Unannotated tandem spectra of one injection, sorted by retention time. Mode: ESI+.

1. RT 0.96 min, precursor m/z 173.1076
# m/z	norm. int.
173.109	100
145.073	9
144.068	18
132.065	5
131.993	5
130.063	19
123.001	4
119.084	5
117.056	5
115.055	10
106.066	11
96.938	5
91.055	13
88.014	13
84.959	8
77.040	5
69.037	8
68.050	8

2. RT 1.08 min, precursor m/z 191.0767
# m/z	norm. int.
191.077	100
136.932	7
128.019	10
115.057	13
110.008	9
105.965	21
100.022	7
90.044	9
89.038	9
84.080	8
66.019	13

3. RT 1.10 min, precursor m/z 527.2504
# m/z	norm. int.
527.249	9
360.170	1
359.164	13
207.051	5
192.080	12
191.077	100
186.913	2
164.920	2
147.112	1
96.920	1

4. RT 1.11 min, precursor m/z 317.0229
# m/z	norm. int.
248.871	5
199.991	4
192.081	14
191.077	100
186.915	3
180.898	5
170.097	8
169.098	6
164.929	18
114.893	4
112.898	8
90.976	6
80.947	11

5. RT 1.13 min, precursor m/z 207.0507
# m/z	norm. int.
150.013	11
148.934	3
138.905	8
120.006	2
90.978	3
82.945	15
80.948	100
62.981	5

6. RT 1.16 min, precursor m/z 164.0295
# m/z	norm. int.
164.029	12
147.006	11
120.004	12
111.092	12
100.073	10
96.922	17
62.982	100

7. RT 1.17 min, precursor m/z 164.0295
# m/z	norm. int.
164.030	15
128.105	3
121.008	4
120.003	52
107.009	3
96.923	4
90.057	5
80.950	4
62.981	100
60.044	5

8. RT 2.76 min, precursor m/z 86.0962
# m/z	norm. int.
86.096	100
70.073	33

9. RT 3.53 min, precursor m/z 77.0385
# m/z	norm. int.
77.039	64
74.020	14
74.012	6
51.022	100
51.011	14
50.811	5
50.015	20
49.008	16

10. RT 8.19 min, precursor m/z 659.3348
# m/z	norm. int.
659.335	1
657.318	2
560.268	1
490.237	3
489.233	8
415.235	1
392.182	2
387.240	2
316.166	1
273.160	1
269.169	1
268.166	12
247.119	1
246.117	9
245.129	15
245.113	100
218.137	2
217.133	16
171.113	4
169.097	1
143.118	3
120.081	4
115.086	1
72.081	5
71.069	2
70.065	44

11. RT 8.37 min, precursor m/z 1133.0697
# m/z	norm. int.
758.392	2
757.391	12
756.387	34
755.386	100
738.360	3
711.368	2
625.275	3
554.334	2
553.332	6
528.246	2
527.243	7
511.216	3
510.217	4
482.224	3
442.256	4
441.254	13
440.248	69
424.223	2
423.227	3
422.241	3
414.208	3
414.162	3
413.201	6
385.207	3
343.200	4
325.184	2
317.153	2
316.150	8
309.148	3
230.157	6
229.155	54
213.107	6
212.104	51
184.107	7
86.095	8
70.066	7

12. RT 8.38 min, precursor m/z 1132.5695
# m/z	norm. int.
757.419	2
757.392	12
756.387	31
755.388	100
753.445	3
738.360	3
624.291	3
553.328	4
528.245	3
527.246	10
510.217	4
499.252	4
482.226	3
442.264	4
441.253	15
440.249	77
423.227	5
422.202	2
414.162	2
413.202	7
397.136	4
343.198	6
326.169	2
316.152	11
309.146	3
300.117	3
288.158	3
284.121	2
230.157	13
229.154	55
213.105	6
212.104	53
184.109	6
167.081	4
86.097	5
70.067	3

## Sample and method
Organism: Pseudomonas aeruginosa
Mass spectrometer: timsTOF Pro
Time: grown to OD600 about 2
Material: bacterial cell pellet
Method: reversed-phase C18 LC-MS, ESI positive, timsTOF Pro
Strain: isolate CH4681
Medium: LB medium
Extract: methanol
Title: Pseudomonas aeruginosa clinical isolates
